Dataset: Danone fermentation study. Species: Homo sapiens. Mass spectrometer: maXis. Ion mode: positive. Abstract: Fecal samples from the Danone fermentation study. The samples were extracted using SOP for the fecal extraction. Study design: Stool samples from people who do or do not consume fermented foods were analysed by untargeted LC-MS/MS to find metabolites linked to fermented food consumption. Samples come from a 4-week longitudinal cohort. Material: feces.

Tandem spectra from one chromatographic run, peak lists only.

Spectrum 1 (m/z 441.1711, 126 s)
    m/z 124.037 (8)
    m/z 136.060 (9)
    m/z 149.058 (10)
    m/z 152.951 (7)
    m/z 233.074 (9)
    m/z 241.037 (13)
    m/z 242.990 (8)
    m/z 251.124 (7)
    m/z 270.916 (11)
    m/z 291.089 (7)
    m/z 300.100 (10)
    m/z 343.039 (8)
    m/z 347.041 (7)
    m/z 379.202 (11)
    m/z 389.975 (9)
    m/z 399.077 (10)
    m/z 412.723 (8)
    m/z 441.178 (100)

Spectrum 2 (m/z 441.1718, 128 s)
    m/z 87.046 (5)
    m/z 139.074 (5)
    m/z 149.060 (7)
    m/z 215.027 (6)
    m/z 233.079 (12)
    m/z 257.069 (5)
    m/z 258.099 (4)
    m/z 259.079 (5)
    m/z 278.141 (4)
    m/z 289.101 (5)
    m/z 303.980 (5)
    m/z 305.109 (4)
    m/z 337.139 (5)
    m/z 377.006 (4)
    m/z 396.136 (4)
    m/z 404.018 (4)
    m/z 426.158 (4)
    m/z 441.173 (100)

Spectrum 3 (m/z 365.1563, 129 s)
    m/z 145.017 (7)
    m/z 152.066 (5)
    m/z 186.055 (5)
    m/z 235.126 (5)
    m/z 244.015 (4)
    m/z 260.196 (4)
    m/z 278.115 (4)
    m/z 279.100 (5)
    m/z 300.099 (6)
    m/z 305.157 (15)
    m/z 306.177 (8)
    m/z 319.121 (4)
    m/z 320.894 (6)
    m/z 342.064 (5)
    m/z 362.202 (4)
    m/z 362.762 (4)
    m/z 363.089 (5)
    m/z 363.162 (100)

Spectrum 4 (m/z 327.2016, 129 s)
    m/z 89.059 (59)
    m/z 100.049 (8)
    m/z 105.031 (11)
    m/z 107.068 (12)
    m/z 119.089 (9)
    m/z 133.086 (100)
    m/z 143.000 (10)
    m/z 161.052 (10)
    m/z 177.113 (26)
    m/z 178.114 (12)
    m/z 184.100 (8)
    m/z 248.107 (9)
    m/z 257.032 (8)
    m/z 265.160 (8)
    m/z 269.099 (9)
    m/z 283.179 (25)
    m/z 301.889 (12)
    m/z 325.155 (18)

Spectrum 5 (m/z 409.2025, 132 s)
    m/z 145.090 (3)
    m/z 148.099 (4)
    m/z 154.049 (4)
    m/z 161.066 (4)
    m/z 170.066 (3)
    m/z 172.039 (4)
    m/z 174.066 (4)
    m/z 212.096 (4)
    m/z 242.198 (3)
    m/z 271.090 (3)
    m/z 324.105 (6)
    m/z 337.106 (4)
    m/z 391.196 (22)
    m/z 392.195 (4)
    m/z 399.127 (5)
    m/z 400.732 (4)
    m/z 407.183 (14)
    m/z 409.201 (100)

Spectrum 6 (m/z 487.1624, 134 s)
    m/z 209.079 (38)
    m/z 301.073 (100)
    m/z 302.077 (13)
    m/z 319.086 (4)

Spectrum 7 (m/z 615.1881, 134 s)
    m/z 301.072 (13)
    m/z 337.105 (100)
    m/z 338.109 (26)

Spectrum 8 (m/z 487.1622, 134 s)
    m/z 129.064 (10)
    m/z 136.046 (10)
    m/z 209.076 (27)
    m/z 210.083 (33)
    m/z 233.075 (7)
    m/z 237.033 (11)
    m/z 252.114 (7)
    m/z 261.110 (9)
    m/z 276.057 (9)
    m/z 279.128 (9)
    m/z 299.151 (11)
    m/z 301.073 (100)
    m/z 302.076 (29)
    m/z 303.063 (14)
    m/z 306.042 (10)
    m/z 391.066 (9)
    m/z 397.128 (7)
    m/z 485.208 (9)

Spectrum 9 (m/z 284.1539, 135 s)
    m/z 75.043 (32)
    m/z 92.060 (25)
    m/z 127.077 (25)
    m/z 136.037 (26)
    m/z 183.101 (27)
    m/z 197.007 (28)
    m/z 202.851 (35)
    m/z 205.076 (37)
    m/z 222.112 (25)
    m/z 230.125 (43)
    m/z 243.229 (26)
    m/z 253.158 (30)
    m/z 262.053 (29)
    m/z 262.091 (35)
    m/z 265.139 (66)
    m/z 267.123 (25)
    m/z 272.965 (26)
    m/z 284.154 (100)

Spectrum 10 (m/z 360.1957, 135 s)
    m/z 101.104 (10)
    m/z 105.034 (10)
    m/z 124.015 (10)
    m/z 132.046 (9)
    m/z 147.112 (11)
    m/z 160.042 (9)
    m/z 163.074 (100)
    m/z 164.062 (11)
    m/z 175.036 (8)
    m/z 179.058 (8)
    m/z 186.092 (9)
    m/z 243.148 (10)
    m/z 283.051 (9)
    m/z 287.097 (9)
    m/z 307.121 (11)
    m/z 316.095 (20)
    m/z 317.117 (9)
    m/z 360.198 (22)

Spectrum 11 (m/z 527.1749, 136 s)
    m/z 189.048 (9)
    m/z 247.939 (7)
    m/z 251.129 (9)
    m/z 283.113 (10)
    m/z 283.146 (8)
    m/z 317.131 (8)
    m/z 321.132 (10)
    m/z 327.105 (7)
    m/z 337.105 (19)
    m/z 338.112 (18)
    m/z 339.103 (10)
    m/z 339.149 (8)
    m/z 340.116 (7)
    m/z 405.082 (7)
    m/z 468.906 (7)
    m/z 512.273 (7)
    m/z 516.256 (8)
    m/z 527.175 (100)

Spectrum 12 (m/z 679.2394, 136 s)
    m/z 337.103 (59)
    m/z 338.108 (10)
    m/z 339.118 (5)
    m/z 365.137 (100)
    m/z 366.139 (20)

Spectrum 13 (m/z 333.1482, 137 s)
    m/z 105.036 (10)
    m/z 149.059 (100)
    m/z 150.064 (11)
    m/z 155.071 (4)

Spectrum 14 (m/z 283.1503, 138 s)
    m/z 83.045 (5)
    m/z 85.104 (4)
    m/z 99.041 (6)
    m/z 105.031 (8)
    m/z 136.074 (6)
    m/z 146.056 (4)
    m/z 150.081 (5)
    m/z 198.981 (4)
    m/z 217.010 (4)
    m/z 224.086 (5)
    m/z 231.102 (5)
    m/z 248.248 (6)
    m/z 251.113 (9)
    m/z 252.102 (5)
    m/z 265.144 (9)
    m/z 281.102 (5)
    m/z 281.130 (5)
    m/z 283.150 (100)

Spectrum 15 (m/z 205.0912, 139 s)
    m/z 105.031 (7)
    m/z 123.107 (5)
    m/z 133.102 (7)
    m/z 139.053 (8)
    m/z 145.016 (9)
    m/z 154.045 (5)
    m/z 154.944 (5)
    m/z 157.069 (7)
    m/z 161.055 (10)
    m/z 162.067 (8)
    m/z 163.030 (5)
    m/z 165.054 (8)
    m/z 181.033 (10)
    m/z 183.079 (33)
    m/z 195.054 (6)
    m/z 196.115 (5)
    m/z 197.018 (7)
    m/z 205.090 (100)

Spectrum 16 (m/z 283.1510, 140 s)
    m/z 87.047 (5)
    m/z 128.068 (4)
    m/z 132.091 (3)
    m/z 136.079 (4)
    m/z 150.060 (4)
    m/z 220.149 (4)
    m/z 223.068 (3)
    m/z 225.131 (3)
    m/z 226.133 (3)
    m/z 236.165 (4)
    m/z 237.125 (5)
    m/z 241.010 (5)
    m/z 251.045 (4)
    m/z 265.113 (3)
    m/z 265.145 (19)
    m/z 267.063 (4)
    m/z 281.137 (7)
    m/z 283.151 (100)

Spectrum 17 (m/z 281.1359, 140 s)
    m/z 93.067 (6)
    m/z 99.042 (4)
    m/z 122.039 (5)
    m/z 123.082 (5)
    m/z 124.090 (5)
    m/z 125.093 (7)
    m/z 127.075 (5)
    m/z 167.123 (6)
    m/z 177.014 (4)
    m/z 186.072 (5)
    m/z 187.084 (5)
    m/z 204.037 (6)
    m/z 228.136 (6)
    m/z 235.101 (6)
    m/z 262.140 (7)
    m/z 263.148 (5)
    m/z 265.141 (15)
    m/z 281.137 (100)

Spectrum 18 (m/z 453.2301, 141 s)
    m/z 131.047 (5)
    m/z 149.061 (7)
    m/z 156.078 (6)
    m/z 157.075 (7)
    m/z 197.013 (6)
    m/z 201.023 (10)
    m/z 232.095 (6)
    m/z 233.074 (9)
    m/z 237.126 (6)
    m/z 346.120 (6)
    m/z 354.652 (9)
    m/z 374.060 (7)
    m/z 432.113 (5)
    m/z 435.222 (34)
    m/z 436.225 (8)
    m/z 441.732 (6)
    m/z 451.216 (19)
    m/z 453.228 (100)

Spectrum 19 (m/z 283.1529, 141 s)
    m/z 109.068 (5)
    m/z 112.087 (3)
    m/z 121.104 (4)
    m/z 125.056 (5)
    m/z 127.075 (5)
    m/z 138.102 (3)
    m/z 141.104 (4)
    m/z 152.111 (4)
    m/z 188.099 (3)
    m/z 203.191 (4)
    m/z 209.077 (3)
    m/z 252.063 (3)
    m/z 258.912 (4)
    m/z 265.140 (24)
    m/z 270.072 (4)
    m/z 279.080 (6)
    m/z 281.134 (5)
    m/z 283.151 (100)

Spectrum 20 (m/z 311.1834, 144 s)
    m/z 131.052 (9)
    m/z 149.061 (12)
    m/z 151.037 (11)
    m/z 151.078 (9)
    m/z 163.076 (14)
    m/z 182.008 (8)
    m/z 227.066 (9)
    m/z 240.082 (11)
    m/z 265.119 (9)
    m/z 267.126 (11)
    m/z 269.033 (8)
    m/z 275.010 (9)
    m/z 292.094 (9)
    m/z 293.103 (8)
    m/z 309.127 (29)
    m/z 309.195 (14)
    m/z 309.665 (10)
    m/z 311.184 (100)

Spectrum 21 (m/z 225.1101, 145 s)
    m/z 83.049 (6)
    m/z 91.053 (5)
    m/z 105.033 (10)
    m/z 111.082 (6)
    m/z 139.031 (6)
    m/z 150.109 (7)
    m/z 163.066 (6)
    m/z 166.085 (6)
    m/z 178.082 (10)
    m/z 179.130 (6)
    m/z 180.104 (16)
    m/z 182.948 (9)
    m/z 184.970 (6)
    m/z 187.066 (6)
    m/z 204.090 (6)
    m/z 207.089 (7)
    m/z 218.009 (8)
    m/z 225.108 (100)

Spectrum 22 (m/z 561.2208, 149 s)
    m/z 213.044 (12)
    m/z 231.055 (28)
    m/z 249.064 (28)
    m/z 387.132 (100)
    m/z 388.137 (17)
    m/z 405.139 (5)

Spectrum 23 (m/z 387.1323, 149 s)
    m/z 149.095 (4)
    m/z 191.139 (3)
    m/z 195.032 (15)
    m/z 211.091 (4)
    m/z 213.044 (37)
    m/z 214.045 (5)
    m/z 219.061 (4)
    m/z 231.053 (64)
    m/z 232.066 (4)
    m/z 249.064 (76)
    m/z 250.067 (10)
    m/z 271.191 (4)
    m/z 297.075 (3)
    m/z 320.160 (4)
    m/z 368.198 (4)
    m/z 385.169 (6)
    m/z 385.208 (5)
    m/z 387.134 (100)

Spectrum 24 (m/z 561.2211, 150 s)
    m/z 195.031 (5)
    m/z 213.044 (12)
    m/z 214.043 (5)
    m/z 231.053 (43)
    m/z 249.066 (38)
    m/z 250.068 (6)
    m/z 337.101 (28)
    m/z 338.104 (4)
    m/z 387.133 (100)
    m/z 388.135 (20)
    m/z 405.145 (9)

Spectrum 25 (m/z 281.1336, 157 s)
    m/z 99.057 (5)
    m/z 128.066 (4)
    m/z 137.061 (4)
    m/z 139.037 (9)
    m/z 157.123 (5)
    m/z 159.077 (4)
    m/z 174.035 (4)
    m/z 206.040 (5)
    m/z 211.061 (6)
    m/z 218.120 (5)
    m/z 233.069 (6)
    m/z 237.005 (5)
    m/z 247.132 (8)
    m/z 257.108 (5)
    m/z 263.227 (5)
    m/z 265.144 (10)
    m/z 277.076 (4)
    m/z 281.135 (100)

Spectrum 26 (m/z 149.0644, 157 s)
    m/z 87.042 (9)
    m/z 95.045 (7)
    m/z 95.085 (10)
    m/z 98.973 (10)
    m/z 104.998 (7)
    m/z 105.033 (100)
    m/z 125.056 (10)
    m/z 130.026 (10)
    m/z 139.004 (6)
    m/z 144.075 (8)

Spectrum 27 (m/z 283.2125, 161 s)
    m/z 92.039 (3)
    m/z 112.087 (59)
    m/z 113.088 (3)
    m/z 121.025 (5)
    m/z 153.089 (3)
    m/z 156.010 (10)
    m/z 180.073 (3)
    m/z 205.121 (2)
    m/z 265.102 (3)
    m/z 265.142 (8)
    m/z 283.213 (100)

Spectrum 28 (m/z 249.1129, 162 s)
    m/z 84.080 (6)
    m/z 129.068 (11)
    m/z 131.086 (6)
    m/z 141.071 (8)
    m/z 144.056 (5)
    m/z 145.065 (6)
    m/z 155.976 (6)
    m/z 159.078 (6)
    m/z 174.069 (6)
    m/z 186.095 (32)
    m/z 189.090 (10)
    m/z 203.072 (11)
    m/z 204.076 (5)
    m/z 207.100 (6)
    m/z 216.084 (10)
    m/z 231.096 (6)
    m/z 232.092 (7)
    m/z 249.112 (100)

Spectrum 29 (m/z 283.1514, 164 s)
    m/z 99.045 (8)
    m/z 101.058 (10)
    m/z 106.046 (8)
    m/z 112.088 (39)
    m/z 123.042 (81)
    m/z 163.975 (10)
    m/z 181.049 (61)
    m/z 183.098 (8)
    m/z 191.027 (10)
    m/z 201.009 (8)
    m/z 219.012 (10)
    m/z 227.119 (11)
    m/z 237.025 (24)
    m/z 247.131 (8)
    m/z 251.779 (8)
    m/z 265.142 (14)
    m/z 279.059 (20)
    m/z 283.150 (100)

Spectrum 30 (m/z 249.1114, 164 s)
    m/z 99.082 (9)
    m/z 117.089 (15)
    m/z 133.025 (10)
    m/z 133.064 (9)
    m/z 144.071 (11)
    m/z 146.056 (9)
    m/z 150.065 (10)
    m/z 160.084 (13)
    m/z 173.057 (11)
    m/z 175.077 (10)
    m/z 186.094 (35)
    m/z 187.075 (9)
    m/z 200.082 (14)
    m/z 205.126 (14)
    m/z 212.051 (14)
    m/z 233.019 (10)
    m/z 236.064 (14)
    m/z 249.108 (100)

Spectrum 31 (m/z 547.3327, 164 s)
    m/z 89.059 (78)
    m/z 133.086 (100)
    m/z 134.088 (11)
    m/z 177.111 (52)
    m/z 181.051 (10)
    m/z 221.137 (26)
    m/z 233.078 (18)
    m/z 234.088 (6)
    m/z 265.161 (14)
    m/z 283.177 (11)
    m/z 324.118 (6)
    m/z 337.106 (94)
    m/z 338.104 (29)
    m/z 395.143 (6)
    m/z 415.253 (6)
    m/z 503.303 (7)
    m/z 545.197 (12)
    m/z 547.335 (69)

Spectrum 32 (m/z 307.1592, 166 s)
    m/z 105.033 (79)
    m/z 134.031 (53)
    m/z 138.095 (74)
    m/z 152.076 (50)
    m/z 164.068 (100)
    m/z 167.114 (48)
    m/z 176.994 (52)
    m/z 182.085 (74)
    m/z 186.896 (68)
    m/z 207.107 (52)
    m/z 217.145 (47)
    m/z 231.025 (65)
    m/z 247.140 (48)
    m/z 278.120 (66)
    m/z 289.146 (85)
    m/z 291.085 (68)
    m/z 291.157 (56)
    m/z 305.124 (76)

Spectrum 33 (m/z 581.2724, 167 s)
    m/z 267.157 (100)
    m/z 268.161 (12)
    m/z 337.103 (11)
    m/z 338.110 (4)

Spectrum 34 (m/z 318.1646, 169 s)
    m/z 93.071 (7)
    m/z 105.033 (12)
    m/z 122.044 (7)
    m/z 143.108 (8)
    m/z 149.060 (46)
    m/z 150.064 (47)
    m/z 151.069 (11)
    m/z 153.064 (10)
    m/z 168.066 (6)
    m/z 171.043 (6)
    m/z 176.803 (6)
    m/z 181.045 (8)
    m/z 206.052 (6)
    m/z 220.017 (7)
    m/z 253.086 (7)
    m/z 295.142 (6)
    m/z 316.131 (9)
    m/z 318.168 (100)

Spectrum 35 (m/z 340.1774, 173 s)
    m/z 87.047 (3)
    m/z 89.061 (4)
    m/z 105.034 (7)
    m/z 123.087 (4)
    m/z 125.094 (5)
    m/z 133.070 (4)
    m/z 163.074 (41)
    m/z 182.083 (4)
    m/z 219.080 (4)
    m/z 268.163 (4)
    m/z 303.041 (4)
    m/z 303.158 (4)
    m/z 318.139 (4)
    m/z 336.892 (3)
    m/z 338.107 (85)
    m/z 340.178 (100)

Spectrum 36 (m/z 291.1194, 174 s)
    m/z 83.075 (7)
    m/z 84.078 (4)
    m/z 105.033 (4)
    m/z 132.045 (4)
    m/z 145.065 (4)
    m/z 155.037 (4)
    m/z 155.111 (7)
    m/z 163.110 (6)
    m/z 203.047 (5)
    m/z 205.018 (5)
    m/z 210.086 (5)
    m/z 222.155 (4)
    m/z 229.132 (4)
    m/z 272.150 (6)
    m/z 273.112 (4)
    m/z 285.050 (4)
    m/z 289.096 (7)
    m/z 291.118 (100)

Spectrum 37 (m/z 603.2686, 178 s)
    m/z 209.050 (5)
    m/z 227.059 (16)
    m/z 245.070 (37)
    m/z 263.080 (39)
    m/z 264.084 (4)
    m/z 415.164 (100)
    m/z 416.167 (22)
    m/z 417.169 (4)

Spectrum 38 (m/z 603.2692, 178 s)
    m/z 209.049 (6)
    m/z 227.059 (15)
    m/z 245.069 (29)
    m/z 263.079 (33)
    m/z 264.087 (4)
    m/z 415.164 (100)
    m/z 416.166 (23)
    m/z 433.175 (5)

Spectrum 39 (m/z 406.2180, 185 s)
    m/z 89.063 (15)
    m/z 97.062 (6)
    m/z 113.057 (7)
    m/z 166.092 (6)
    m/z 168.983 (6)
    m/z 175.062 (7)
    m/z 177.094 (11)
    m/z 219.095 (5)
    m/z 223.103 (7)
    m/z 232.939 (6)
    m/z 233.070 (6)
    m/z 255.088 (9)
    m/z 262.044 (5)
    m/z 333.172 (8)
    m/z 345.152 (7)
    m/z 363.216 (8)
    m/z 395.209 (6)
    m/z 406.219 (100)

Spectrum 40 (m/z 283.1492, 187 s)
    m/z 99.047 (6)
    m/z 105.071 (6)
    m/z 149.061 (16)
    m/z 156.105 (7)
    m/z 157.017 (8)
    m/z 167.110 (7)
    m/z 186.076 (7)
    m/z 187.111 (8)
    m/z 197.009 (8)
    m/z 215.023 (8)
    m/z 223.127 (10)
    m/z 224.021 (7)
    m/z 264.113 (8)
    m/z 265.143 (7)
    m/z 270.088 (9)
    m/z 273.085 (6)
    m/z 277.051 (6)
    m/z 283.151 (100)

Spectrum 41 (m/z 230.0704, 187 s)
    m/z 105.033 (67)
    m/z 106.035 (8)
    m/z 119.003 (3)
    m/z 149.057 (13)
    m/z 150.063 (15)
    m/z 160.990 (5)
    m/z 163.027 (9)
    m/z 179.000 (13)
    m/z 181.037 (4)
    m/z 197.013 (25)
    m/z 207.052 (5)
    m/z 212.099 (3)
    m/z 215.022 (34)
    m/z 225.060 (7)
    m/z 230.070 (100)

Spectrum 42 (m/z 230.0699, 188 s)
    m/z 105.033 (57)
    m/z 106.036 (7)
    m/z 145.018 (4)
    m/z 149.060 (16)
    m/z 150.063 (15)
    m/z 160.991 (4)
    m/z 163.027 (6)
    m/z 179.000 (8)
    m/z 181.039 (7)
    m/z 197.013 (17)
    m/z 207.054 (9)
    m/z 212.101 (4)
    m/z 215.022 (27)
    m/z 216.028 (4)
    m/z 225.065 (5)
    m/z 230.070 (100)

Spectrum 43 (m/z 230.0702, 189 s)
    m/z 95.048 (3)
    m/z 105.034 (62)
    m/z 106.036 (5)
    m/z 145.017 (5)
    m/z 149.058 (19)
    m/z 150.063 (15)
    m/z 151.067 (3)
    m/z 160.988 (5)
    m/z 163.025 (7)
    m/z 179.002 (9)
    m/z 181.037 (8)
    m/z 197.011 (20)
    m/z 207.054 (9)
    m/z 212.095 (3)
    m/z 215.022 (32)
    m/z 216.022 (3)
    m/z 225.065 (18)
    m/z 230.070 (100)

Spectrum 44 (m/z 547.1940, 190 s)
    m/z 233.078 (14)
    m/z 337.104 (100)
    m/z 338.109 (19)

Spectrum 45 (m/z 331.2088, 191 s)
    m/z 149.059 (100)
    m/z 150.061 (8)
    m/z 329.191 (5)
    m/z 331.207 (83)

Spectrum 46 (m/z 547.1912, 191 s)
    m/z 233.077 (11)
    m/z 337.104 (100)
    m/z 338.109 (20)

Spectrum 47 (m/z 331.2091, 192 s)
    m/z 105.031 (5)
    m/z 149.059 (100)
    m/z 150.065 (7)
    m/z 233.076 (6)
    m/z 301.098 (5)
    m/z 329.195 (4)
    m/z 331.208 (63)

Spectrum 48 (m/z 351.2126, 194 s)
    m/z 124.076 (3)
    m/z 147.083 (5)
    m/z 154.122 (3)
    m/z 167.078 (3)
    m/z 171.056 (3)
    m/z 229.076 (3)
    m/z 229.125 (3)
    m/z 233.076 (3)
    m/z 236.098 (3)
    m/z 251.112 (3)
    m/z 273.102 (3)
    m/z 329.720 (3)
    m/z 333.199 (7)
    m/z 334.133 (4)
    m/z 336.158 (3)
    m/z 349.160 (6)
    m/z 349.190 (6)
    m/z 351.212 (100)

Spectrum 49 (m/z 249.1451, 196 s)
    m/z 123.116 (5)
    m/z 125.101 (6)
    m/z 128.074 (5)
    m/z 141.091 (6)
    m/z 145.047 (5)
    m/z 152.092 (11)
    m/z 165.089 (9)
    m/z 167.063 (6)
    m/z 169.086 (6)
    m/z 175.153 (6)
    m/z 182.104 (7)
    m/z 186.074 (5)
    m/z 197.018 (6)
    m/z 209.003 (5)
    m/z 209.091 (6)
    m/z 213.123 (9)
    m/z 221.137 (8)
    m/z 249.144 (100)

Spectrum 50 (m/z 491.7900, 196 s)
    m/z 126.089 (47)
    m/z 134.094 (53)
    m/z 149.065 (44)
    m/z 163.040 (42)
    m/z 166.098 (49)
    m/z 177.111 (69)
    m/z 206.169 (48)
    m/z 221.139 (48)
    m/z 232.139 (85)
    m/z 267.151 (95)
    m/z 276.154 (51)
    m/z 279.122 (100)
    m/z 280.175 (55)
    m/z 307.107 (50)
    m/z 318.141 (51)
    m/z 451.088 (58)
    m/z 483.280 (85)
    m/z 483.780 (44)

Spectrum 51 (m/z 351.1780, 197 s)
    m/z 99.080 (4)
    m/z 137.062 (5)
    m/z 137.105 (5)
    m/z 164.077 (5)
    m/z 173.839 (5)
    m/z 191.067 (6)
    m/z 219.170 (6)
    m/z 220.148 (5)
    m/z 224.085 (5)
    m/z 235.092 (59)
    m/z 236.094 (6)
    m/z 277.101 (27)
    m/z 277.214 (6)
    m/z 282.816 (5)
    m/z 293.141 (9)
    m/z 333.206 (7)
    m/z 349.160 (10)
    m/z 351.182 (100)

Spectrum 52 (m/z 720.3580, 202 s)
    m/z 166.087 (10)
    m/z 177.109 (12)
    m/z 181.048 (16)
    m/z 208.096 (11)
    m/z 227.146 (11)
    m/z 277.092 (12)
    m/z 299.145 (10)
    m/z 305.131 (11)
    m/z 343.171 (19)
    m/z 355.116 (10)
    m/z 405.187 (14)
    m/z 423.104 (11)
    m/z 472.207 (100)
    m/z 473.212 (35)
    m/z 533.765 (11)
    m/z 560.246 (12)
    m/z 635.053 (12)
    m/z 720.367 (55)

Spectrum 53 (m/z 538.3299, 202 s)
    m/z 87.042 (14)
    m/z 89.059 (100)
    m/z 113.059 (15)
    m/z 133.088 (49)
    m/z 153.062 (20)
    m/z 155.101 (21)
    m/z 177.111 (28)
    m/z 221.145 (25)
    m/z 241.075 (15)
    m/z 277.099 (20)
    m/z 337.104 (73)
    m/z 338.110 (16)
    m/z 339.137 (15)
    m/z 443.190 (17)
    m/z 535.271 (15)
    m/z 536.191 (14)
    m/z 536.238 (17)
    m/z 536.312 (16)

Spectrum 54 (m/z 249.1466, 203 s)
    m/z 94.073 (7)
    m/z 97.063 (10)
    m/z 109.066 (17)
    m/z 121.102 (7)
    m/z 124.080 (7)
    m/z 130.056 (7)
    m/z 179.006 (6)
    m/z 193.081 (7)
    m/z 195.143 (7)
    m/z 197.016 (7)
    m/z 203.098 (9)
    m/z 203.116 (8)
    m/z 204.112 (6)
    m/z 211.095 (13)
    m/z 215.019 (19)
    m/z 231.103 (7)
    m/z 236.117 (10)
    m/z 249.147 (100)

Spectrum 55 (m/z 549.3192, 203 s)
    m/z 89.060 (10)
    m/z 133.084 (11)
    m/z 177.113 (9)
    m/z 178.121 (4)
    m/z 188.104 (4)
    m/z 210.115 (6)
    m/z 221.135 (5)
    m/z 232.131 (7)
    m/z 233.077 (26)
    m/z 337.104 (100)
    m/z 338.106 (21)
    m/z 340.111 (4)
    m/z 527.015 (4)
    m/z 538.335 (5)
    m/z 549.316 (7)

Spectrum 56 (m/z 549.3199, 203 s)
    m/z 89.060 (10)
    m/z 133.084 (9)
    m/z 221.150 (5)
    m/z 233.077 (13)
    m/z 234.082 (5)
    m/z 337.103 (100)
    m/z 338.108 (19)
    m/z 339.112 (6)
    m/z 547.336 (4)

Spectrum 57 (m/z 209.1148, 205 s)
    m/z 95.042 (4)
    m/z 99.045 (11)
    m/z 99.079 (7)
    m/z 105.033 (23)
    m/z 127.077 (6)
    m/z 127.114 (3)
    m/z 133.099 (8)
    m/z 144.044 (4)
    m/z 149.059 (50)
    m/z 149.130 (4)
    m/z 151.114 (7)
    m/z 154.096 (4)
    m/z 166.119 (4)
    m/z 174.072 (4)
    m/z 177.056 (3)
    m/z 190.135 (3)
    m/z 191.149 (6)
    m/z 209.113 (100)

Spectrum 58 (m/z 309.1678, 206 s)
    m/z 85.971 (8)
    m/z 95.050 (10)
    m/z 98.059 (8)
    m/z 107.084 (8)
    m/z 109.106 (15)
    m/z 151.112 (9)
    m/z 166.091 (9)
    m/z 180.086 (10)
    m/z 183.106 (9)
    m/z 238.995 (8)
    m/z 254.116 (9)
    m/z 275.128 (11)
    m/z 281.079 (9)
    m/z 284.170 (8)
    m/z 292.226 (8)
    m/z 293.224 (10)
    m/z 307.149 (8)
    m/z 309.169 (100)

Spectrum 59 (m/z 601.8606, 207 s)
    m/z 89.060 (44)
    m/z 133.092 (35)
    m/z 166.090 (20)
    m/z 177.112 (30)
    m/z 196.072 (18)
    m/z 211.131 (22)
    m/z 261.121 (33)
    m/z 330.102 (19)
    m/z 337.100 (24)
    m/z 365.133 (30)
    m/z 480.242 (23)
    m/z 590.866 (18)
    m/z 593.347 (22)
    m/z 594.355 (23)
    m/z 599.283 (19)
    m/z 600.292 (23)
    m/z 600.334 (28)
    m/z 601.862 (100)

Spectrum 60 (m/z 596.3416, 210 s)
    m/z 164.070 (4)
    m/z 211.122 (6)
    m/z 212.127 (4)
    m/z 225.138 (4)
    m/z 271.143 (4)
    m/z 285.160 (19)
    m/z 343.165 (64)
    m/z 344.171 (90)
    m/z 345.174 (36)
    m/z 346.179 (5)
    m/z 468.248 (12)
    m/z 469.256 (10)
    m/z 470.262 (7)
    m/z 593.331 (100)
    m/z 594.334 (38)
    m/z 596.350 (7)
